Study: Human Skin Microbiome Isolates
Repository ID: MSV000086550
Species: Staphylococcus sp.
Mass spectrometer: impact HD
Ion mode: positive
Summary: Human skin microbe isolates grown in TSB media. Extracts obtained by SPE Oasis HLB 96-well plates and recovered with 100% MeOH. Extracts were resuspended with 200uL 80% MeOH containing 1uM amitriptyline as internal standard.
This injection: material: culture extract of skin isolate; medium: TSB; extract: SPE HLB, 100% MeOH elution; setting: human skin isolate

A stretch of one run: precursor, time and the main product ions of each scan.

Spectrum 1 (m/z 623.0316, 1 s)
289.9301	7
331.9431	11
351.9507	8
393.9640	23
413.9701	14
415.9666	13
455.9818	18
457.9788	6
475.9901	22
477.9850	39
540.0045	100
541.0063	10
558.0162	32
623.0314	96

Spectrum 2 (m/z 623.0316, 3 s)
289.9310	7
331.9429	11
351.9492	8
393.9633	22
413.9706	14
415.9667	12
455.9811	17
457.9806	5
475.9887	19
477.9850	37
540.0041	100
541.0042	9
558.0148	28
623.0319	93

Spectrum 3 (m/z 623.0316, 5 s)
289.9305	9
331.9430	12
351.9508	8
393.9629	22
413.9705	16
415.9669	16
455.9833	19
457.9803	6
475.9884	21
477.9855	38
540.0039	100
541.0077	10
558.0149	33
623.0315	99

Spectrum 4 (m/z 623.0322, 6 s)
289.9308	7
331.9428	12
351.9503	10
393.9626	20
413.9700	15
415.9659	13
455.9832	17
457.9788	7
475.9892	21
477.9850	36
540.0039	100
541.0063	9
558.0156	32
623.0319	97

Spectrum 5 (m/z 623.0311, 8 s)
289.9303	6
331.9439	12
351.9505	9
393.9636	24
413.9693	15
415.9660	14
455.9824	18
457.9797	5
475.9889	20
477.9849	37
540.0036	100
541.0076	10
558.0139	30
623.0313	98

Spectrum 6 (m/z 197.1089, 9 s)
70.0294	42
72.0454	16
98.0300	24
100.0441	13
124.0844	54
126.0544	7
137.0433	8
141.1125	28
153.0406	17
154.0506	100
155.0538	9
169.1104	43
180.0807	7
197.1084	40

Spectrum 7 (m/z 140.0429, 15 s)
65.0027	6
77.0045	40
81.0004	7
91.0222	65
92.0251	12
93.0379	15
94.0090	9
95.0179	17
102.0152	4
103.0238	100
104.0272	15
105.0158	14
121.0367	68
122.0409	13

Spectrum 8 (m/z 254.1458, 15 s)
70.0303	6
98.0294	14
125.0437	23
167.0952	37
194.1086	9
195.0929	100
196.0956	7
254.1462	9

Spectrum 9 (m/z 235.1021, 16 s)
70.0297	4
81.0114	4
82.0192	8
83.0263	6
93.0127	5
110.0422	100
111.0450	5
146.0343	9
154.0502	5
162.0793	11
166.0388	6
207.1042	7
217.0893	9
235.1027	49

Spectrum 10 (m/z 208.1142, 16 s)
70.0305	5
77.0045	6
91.0221	18
93.0383	17
98.0292	4
103.0243	42
115.0075	7
121.0370	100
122.0405	6
122.9959	9
134.9979	4
138.1024	3
154.0494	4

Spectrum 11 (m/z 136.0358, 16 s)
77.0041	8
91.0229	13
91.9925	18
93.0375	6
94.0086	9
95.0176	4
103.0242	20
105.0140	4
109.0206	6
119.0072	100
120.0110	5
121.0365	12
136.0355	52

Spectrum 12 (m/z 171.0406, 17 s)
106.0354	8
124.0479	11
134.0336	100
135.0373	13
152.0464	18
153.0490	3
171.0399	5

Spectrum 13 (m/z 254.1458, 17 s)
98.0291	13
125.0437	20
166.1123	3
167.0952	42
168.0991	3
194.1094	8
195.0929	100
196.0966	11
254.1452	12

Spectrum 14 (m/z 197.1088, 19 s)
70.0296	15
72.0461	19
98.0281	15
100.0463	10
111.9974	8
124.0855	30
125.0451	7
130.9747	7
137.0802	5
141.1150	10
154.0501	100
169.1102	40
180.0799	6
197.1085	36

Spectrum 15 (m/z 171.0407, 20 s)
79.0207	3
94.0336	4
106.0352	6
124.0480	8
134.0338	100
135.0368	15
152.0466	16

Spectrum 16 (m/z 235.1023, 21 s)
70.0300	4
82.0187	6
83.0275	6
93.0134	7
110.0419	100
111.0442	7
128.0228	5
146.0350	16
148.9874	5
154.0504	6
162.0810	13
166.0383	5
207.1071	6
235.1018	44

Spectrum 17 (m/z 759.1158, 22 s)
121.0370	41
122.0413	4
138.0657	14
540.0005	3
622.0285	100
623.0314	16

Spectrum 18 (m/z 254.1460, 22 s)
70.0303	4
98.0291	10
122.0686	4
125.0434	21
166.1110	5
167.0952	46
168.0977	3
194.1083	16
195.0928	100
196.0958	8
254.1458	10

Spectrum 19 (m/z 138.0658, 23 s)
65.0012	4
77.0044	42
78.0102	5
91.0223	60
92.0241	5
93.0378	18
95.0191	20
102.0158	5
103.0240	100
104.0273	3
105.0159	12
121.0372	43
122.0392	7

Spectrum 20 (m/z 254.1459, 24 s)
70.0305	6
98.0292	14
122.0689	4
125.0438	24
166.1111	5
167.0954	50
168.0984	3
194.1085	16
195.0928	100
196.0960	8
254.1454	11

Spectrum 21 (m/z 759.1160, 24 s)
121.0372	41
122.0408	3
138.0654	11
540.0034	3
622.0295	100
623.0326	17

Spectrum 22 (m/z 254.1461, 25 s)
70.0295	5
98.0289	13
125.0435	23
167.0952	39
194.1090	9
195.0927	100
196.0961	8
254.1453	8

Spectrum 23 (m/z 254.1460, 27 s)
70.0297	3
98.0294	12
122.0690	4
125.0434	22
167.0954	33
194.1087	6
195.0929	100
196.0964	8
254.1453	10

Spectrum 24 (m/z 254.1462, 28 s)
70.0300	4
98.0291	11
125.0438	24
167.0957	33
194.1080	5
195.0928	100
196.0952	9
254.1455	8

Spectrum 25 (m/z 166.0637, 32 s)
77.0045	4
79.0212	4
91.0224	12
93.0383	9
95.0181	3
103.0240	87
104.0276	6
120.0529	100
121.0566	5

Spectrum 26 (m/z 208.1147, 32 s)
70.0297	8
91.0223	18
93.0386	15
98.0296	7
103.0242	36
114.0259	9
120.0163	3
121.0370	100
122.0389	5
122.9955	4
138.1044	3
146.0349	4
154.0514	5

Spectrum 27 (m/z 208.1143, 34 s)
70.0303	5
77.0049	3
91.0218	16
93.0383	17
98.0283	7
103.0240	35
121.0370	100
122.0401	4
138.1010	6
146.0354	5
154.0490	4

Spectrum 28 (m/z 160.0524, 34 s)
82.9477	4
83.9810	5
92.9895	11
112.9606	4
115.0255	21
116.0233	3
117.0284	14
130.0386	100
131.0434	11
132.0545	24
142.0397	6
143.0467	28
158.0377	3
160.0522	33

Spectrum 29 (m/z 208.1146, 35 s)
77.0037	4
91.0222	15
93.0385	18
98.0284	3
103.0239	35
121.0371	100
122.0420	3
122.9958	3
138.1023	4
154.0485	6

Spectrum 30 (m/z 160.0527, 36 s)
82.9473	5
83.9827	8
92.9892	26
111.9996	4
115.0254	24
116.0315	5
117.0294	25
130.0382	100
131.0427	10
132.0538	30
142.0395	7
143.0476	28
158.0376	6
160.0517	49

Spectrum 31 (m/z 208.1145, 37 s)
70.0299	8
77.0053	8
91.0222	13
93.0382	20
95.0191	3
98.0302	3
103.0240	40
114.0625	6
115.0090	3
121.0370	100
122.9965	8
138.1008	8
154.0513	7
183.1275	4

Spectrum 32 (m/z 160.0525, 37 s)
82.9472	14
83.9824	8
86.9416	5
92.9885	22
111.9984	9
112.9622	7
115.0260	15
117.0299	14
130.0384	100
131.0438	13
132.0554	20
142.0400	5
143.0476	31
160.0523	49

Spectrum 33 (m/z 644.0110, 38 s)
152.0316	9
234.0927	6
443.1960	4
460.2016	12
644.0107	100

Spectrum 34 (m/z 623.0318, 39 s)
289.9302	5
331.9433	12
351.9512	8
393.9638	21
413.9694	12
415.9664	12
455.9823	18
457.9781	6
475.9886	19
477.9849	36
540.0037	100
541.0062	8
558.0143	28
623.0316	96

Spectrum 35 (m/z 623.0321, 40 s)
289.9309	7
331.9443	9
351.9507	10
393.9623	20
413.9701	11
415.9660	13
455.9819	20
457.9788	6
475.9883	20
477.9842	37
540.0037	100
541.0074	8
558.0147	32
623.0314	100

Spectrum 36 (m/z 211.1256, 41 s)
70.0304	44
86.0630	21
98.0287	48
104.9829	20
114.0626	27
122.9958	20
134.9967	17
138.1018	75
154.0493	84
155.0579	12
155.1301	23
161.0171	17
183.1283	62
211.1249	100

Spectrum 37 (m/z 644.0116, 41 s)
136.0377	5
152.0315	7
167.0031	4
211.1224	4
227.0835	10
460.1977	11
477.1189	4
642.3075	4
644.0114	100

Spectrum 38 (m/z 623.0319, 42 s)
289.9310	5
331.9424	10
351.9500	8
393.9630	19
413.9700	13
415.9669	12
455.9819	16
457.9779	7
475.9884	20
477.9852	37
540.0034	100
541.0076	9
558.0143	32
623.0314	93

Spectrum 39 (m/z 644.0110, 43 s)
136.0354	4
234.0905	5
460.1982	7
644.0091	100

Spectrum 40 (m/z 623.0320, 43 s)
289.9303	7
331.9434	11
351.9515	8
393.9637	21
413.9691	14
415.9667	15
455.9823	18
457.9780	6
475.9882	24
477.9846	37
540.0032	100
541.0068	9
558.0138	29
623.0314	95

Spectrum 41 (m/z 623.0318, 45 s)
289.9308	5
331.9443	11
351.9507	7
393.9629	22
413.9704	12
415.9658	11
455.9821	18
475.9890	22
477.9842	34
478.9832	5
540.0034	100
541.0056	9
558.0143	28
623.0315	89

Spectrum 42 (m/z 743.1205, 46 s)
105.0405	16
122.0689	11
622.0288	100
623.0302	15

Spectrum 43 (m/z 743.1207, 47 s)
105.0406	18
122.0686	13
540.0018	3
622.0291	100
623.0341	14

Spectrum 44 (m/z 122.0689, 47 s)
77.0043	26
79.0206	29
95.0174	11
103.0236	66
104.0275	5
105.0173	10
105.0400	100
106.0444	9

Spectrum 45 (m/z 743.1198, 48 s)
105.0402	20
122.0691	15
540.0063	3
622.0290	100
623.0313	17

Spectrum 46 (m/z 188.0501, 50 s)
91.0222	29
111.9984	7
115.0262	41
116.0309	8
117.0288	29
118.0368	100
119.0397	6
127.0260	6
142.0400	22
143.0487	86
144.0544	30
146.0354	45
170.0374	8
188.0503	5

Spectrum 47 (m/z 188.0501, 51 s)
91.0224	17
111.9988	4
115.0255	34
116.0322	8
117.0308	12
118.0373	100
119.0404	6
142.0392	25
143.0480	79
144.0549	27
146.0348	26
147.0396	3
155.0355	6
170.0379	10

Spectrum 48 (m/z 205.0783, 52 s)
91.0221	12
115.0261	17
117.0300	13
118.0369	100
119.0401	7
130.0385	19
132.0547	26
142.0401	18
143.0478	40
144.0555	34
146.0350	87
159.0685	12
170.0379	17
188.0497	12

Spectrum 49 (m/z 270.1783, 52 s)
98.0294	19
98.9456	11
110.0313	9
112.9620	10
130.9753	81
138.1022	15
141.0764	16
148.9877	73
166.0999	12
167.0002	30
176.9858	26
183.1274	67
211.1247	100
270.1794	15

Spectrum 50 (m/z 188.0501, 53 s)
91.0222	32
111.9985	3
115.0259	53
116.0316	12
117.0295	24
118.0369	100
119.0413	7
142.0406	25
143.0474	80
144.0554	24
146.0354	32
170.0383	9

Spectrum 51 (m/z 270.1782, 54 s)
98.0293	22
98.9445	7
130.9748	73
138.1021	10
141.0756	10
148.9877	36
167.0006	18
176.9848	20
183.1278	58
184.1329	9
194.9989	13
211.1257	100
212.1292	9
270.1790	15

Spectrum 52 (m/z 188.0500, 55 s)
91.0230	22
111.9982	4
115.0258	43
116.0315	5
117.0290	18
118.0371	100
119.0401	3
142.0402	26
143.0483	52
144.0548	21
145.0595	4
146.0356	27
155.0370	4
170.0372	11

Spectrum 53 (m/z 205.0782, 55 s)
91.0219	7
115.0253	21
117.0295	14
118.0369	100
130.0382	21
132.0541	28
142.0398	23
143.0478	39
144.0556	41
146.0352	90
147.0379	6
159.0684	14
170.0372	15
188.0497	15

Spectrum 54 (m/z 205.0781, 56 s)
91.0223	8
115.0258	21
117.0309	13
118.0368	100
119.0403	6
130.0390	16
132.0547	28
142.0397	24
143.0476	46
144.0556	38
146.0353	80
159.0683	14
170.0385	17
188.0501	10

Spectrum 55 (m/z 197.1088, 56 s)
70.0297	37
72.0457	21
92.9910	5
98.0288	68
100.0446	6
124.0850	64
137.0439	7
141.1141	16
153.0402	19
154.0489	100
169.1113	27
180.0803	10
195.0937	8
197.1109	29

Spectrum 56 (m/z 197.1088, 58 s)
70.0298	57
72.0455	18
92.9897	6
98.0292	62
100.0448	8
124.0850	51
125.0435	7
137.0452	13
141.1122	16
153.0391	8
154.0493	100
169.1111	36
195.0920	9
197.1096	44

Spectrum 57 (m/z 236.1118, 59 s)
87.0361	7
91.0234	13
103.0237	19
118.0379	15
119.0450	100
120.0527	22
130.0372	4
146.9510	6
156.0539	7
157.0664	7
164.9607	10
172.0900	28
190.1020	40
191.1081	5

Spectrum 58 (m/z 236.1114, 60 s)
91.0236	14
103.0248	20
105.0403	12
116.9331	8
118.0381	27
119.0448	100
120.0519	31
130.0366	10
130.9750	10
148.9902	9
157.0627	9
164.9632	12
172.0907	25
190.1020	67

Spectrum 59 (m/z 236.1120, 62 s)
91.0224	10
103.0247	13
105.0409	11
118.0384	26
119.0447	100
120.0512	37
121.0533	7
130.0373	8
148.9876	6
157.0641	15
164.9624	14
172.0894	26
173.0939	7
190.1028	89

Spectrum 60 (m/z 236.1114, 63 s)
91.0221	10
103.0247	8
105.0401	6
118.0381	21
119.0450	100
120.0503	29
130.9728	5
131.0592	8
144.0540	5
148.9868	5
157.0654	8
164.9614	21
172.0915	20
190.1026	74

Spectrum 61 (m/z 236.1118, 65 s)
91.0223	10
103.0243	20
115.0254	6
118.0375	15
119.0446	100
120.0519	24
130.9749	6
156.0601	5
157.0685	6
162.1046	6
164.9613	14
172.0894	29
190.1021	55
191.1072	6

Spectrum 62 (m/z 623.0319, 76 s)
289.9319	6
331.9424	11
351.9505	9
393.9630	23
413.9698	17
415.9662	15
455.9826	18
457.9788	6
475.9885	20
477.9854	35
540.0030	100
541.0064	9
558.0150	33
623.0316	98

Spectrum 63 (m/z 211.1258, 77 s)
70.0305	57
86.0640	23
98.0288	59
114.0625	54
116.9834	13
122.9961	47
132.9798	21
134.9975	11
138.1017	65
154.0496	100
155.1301	26
174.9622	11
183.1268	20
211.1256	93

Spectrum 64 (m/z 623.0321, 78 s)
289.9299	5
331.9429	12
351.9498	8
393.9629	22
413.9699	14
415.9662	15
455.9819	18
457.9797	5
475.9894	22
477.9847	41
540.0038	98
541.0067	10
558.0150	33
623.0317	100

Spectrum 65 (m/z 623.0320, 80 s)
289.9314	7
331.9436	11
351.9503	7
393.9643	19
413.9710	14
415.9673	13
455.9833	19
457.9794	7
475.9901	23
477.9853	35
540.0036	100
541.0074	10
558.0156	33
623.0317	94

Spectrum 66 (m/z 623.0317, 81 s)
289.9294	7
331.9435	11
351.9488	7
393.9624	22
413.9700	13
415.9661	13
455.9824	17
457.9778	7
475.9885	18
477.9859	37
540.0039	100
541.0067	8
558.0143	31
623.0314	97

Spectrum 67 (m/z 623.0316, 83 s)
289.9305	8
331.9420	11
351.9503	9
393.9632	22
413.9687	14
415.9660	12
455.9811	18
457.9779	8
475.9888	21
477.9856	34
540.0035	100
541.0070	9
558.0149	32
623.0319	95

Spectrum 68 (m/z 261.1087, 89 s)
70.0301	11
91.0227	15
98.0285	16
107.0196	86
113.0419	19
119.0216	11
120.0527	19
130.9752	19
136.0498	100
148.9872	22
154.0498	40
155.0565	18
170.0477	12
261.1085	11

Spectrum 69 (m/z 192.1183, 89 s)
79.0209	14
91.0200	3
103.0246	21
105.0400	100
106.0437	5
107.0195	5
135.0186	5

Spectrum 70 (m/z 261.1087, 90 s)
70.0300	13
98.0296	22
107.0195	92
113.0422	22
119.0207	15
120.0532	20
130.9755	23
136.0498	100
148.9877	16
154.0493	47
155.0579	30
170.0466	11
188.0856	15
261.1083	12

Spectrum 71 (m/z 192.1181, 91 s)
79.0206	11
91.0237	3
103.0236	19
105.0399	100
106.0438	4

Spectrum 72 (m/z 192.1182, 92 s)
79.0206	13
91.0229	6
103.0240	20
105.0400	100

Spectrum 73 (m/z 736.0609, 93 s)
115.0091	10
130.9752	19
148.9882	19
166.9990	8
377.0074	20
386.0214	4
602.0191	6
622.0286	66
623.0301	11
644.0111	100
645.0156	16
646.0181	4

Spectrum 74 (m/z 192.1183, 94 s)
79.0207	14
91.0223	4
103.0242	20
105.0398	100
106.0439	5

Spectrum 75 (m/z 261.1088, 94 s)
70.0307	16
91.0226	11
98.0281	18
107.0196	100
108.0224	14
113.0420	14
119.0222	11
120.0539	9
130.9749	28
136.0499	89
148.9881	18
154.0497	53
155.0564	19
261.1079	12

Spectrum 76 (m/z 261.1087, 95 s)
70.0302	9
91.0226	12
98.0281	10
107.0196	100
113.0422	16
119.0215	11
130.9745	25
136.0495	99
148.9871	18
154.0505	35
155.0571	23
166.9991	10
170.0462	15
261.1088	11

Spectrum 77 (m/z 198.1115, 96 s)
70.0299	37
72.0459	9
98.0291	27
100.0462	9
124.0845	45
125.0876	12
141.1164	15
152.0835	10
153.0418	22
154.0499	100
155.0526	12
169.1109	31
170.1144	7
180.0784	7

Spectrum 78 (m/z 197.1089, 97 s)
70.0294	47
72.0454	19
98.0293	21
100.0451	13
111.9991	10
124.0844	40
137.0439	6
141.1129	13
152.0827	5
153.0423	13
154.0500	100
155.0548	9
169.1113	32
197.1083	46

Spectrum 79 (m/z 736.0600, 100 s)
112.9623	4
115.0077	18
130.9751	26
148.9883	16
166.9995	6
377.0081	9
386.0170	3
602.0242	8
622.0296	58
623.0306	11
644.0112	100
645.0141	17

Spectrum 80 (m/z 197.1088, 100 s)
70.0300	40
72.0451	11
98.0291	29
100.0454	8
111.9973	6
124.0846	42
126.0512	6
141.1136	14
152.0827	5
153.0421	18
154.0491	100
155.0550	8
169.1109	28
197.1090	32

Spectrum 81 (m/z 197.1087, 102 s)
70.0300	33
72.0455	12
98.0288	29
100.0449	9
124.0849	51
126.0526	4
137.0451	5
141.1126	12
153.0422	17
154.0497	100
155.0553	7
169.1105	28
180.0814	6
197.1089	36

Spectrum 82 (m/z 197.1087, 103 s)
70.0301	37
72.0451	17
98.0294	34
100.0455	13
107.0200	7
124.0849	51
127.0592	5
141.1147	14
153.0417	16
154.0498	100
155.0574	6
169.1117	38
180.0798	7
197.1078	36

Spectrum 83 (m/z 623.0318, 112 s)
289.9302	6
331.9438	12
351.9505	7
393.9625	21
413.9698	13
415.9658	14
455.9836	18
457.9786	6
475.9895	19
477.9859	43
540.0033	100
541.0058	8
558.0141	36
623.0310	95

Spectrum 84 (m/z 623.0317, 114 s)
289.9300	7
331.9435	9
351.9503	9
393.9637	20
413.9703	14
415.9661	12
455.9824	20
457.9782	6
475.9891	19
477.9841	34
540.0036	100
541.0062	9
558.0142	32
623.0316	88

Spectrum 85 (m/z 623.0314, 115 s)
289.9303	7
331.9427	10
351.9499	7
393.9630	19
413.9705	12
415.9658	13
455.9820	19
457.9768	5
475.9893	20
477.9839	36
540.0039	100
541.0040	8
558.0150	31
623.0308	94

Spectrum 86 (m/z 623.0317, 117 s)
289.9317	6
331.9449	10
351.9507	7
393.9636	20
413.9712	15
415.9663	12
455.9827	19
457.9793	6
475.9901	20
477.9860	38
540.0038	100
541.0074	10
558.0148	33
623.0311	97

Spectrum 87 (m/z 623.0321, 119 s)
289.9308	7
331.9436	11
351.9504	8
393.9630	22
413.9693	16
415.9653	13
455.9823	20
457.9773	6
475.9892	22
477.9846	37
540.0037	100
541.0049	8
558.0142	30
623.0316	100

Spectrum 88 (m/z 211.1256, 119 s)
70.0300	66
86.0651	15
98.0293	29
114.0635	33
116.9845	17
122.9974	27
127.0580	16
134.9991	15
138.1017	70
154.0491	100
155.0527	12
155.1312	12
183.1281	26
211.1256	72

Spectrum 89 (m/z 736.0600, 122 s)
115.0075	15
130.9748	17
148.9881	13
167.0003	9
377.0090	10
386.0177	4
602.0240	8
622.0288	53
623.0334	7
644.0115	100
645.0114	21

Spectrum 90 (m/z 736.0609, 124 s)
115.0084	13
130.9755	23
148.9877	14
167.0005	7
377.0109	13
602.0237	8
622.0299	60
623.0269	6
644.0103	100
645.0133	21

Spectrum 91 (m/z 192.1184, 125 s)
77.0041	5
79.0205	11
91.0211	3
95.0174	4
103.0233	17
105.0402	100
107.0207	9
135.0184	6
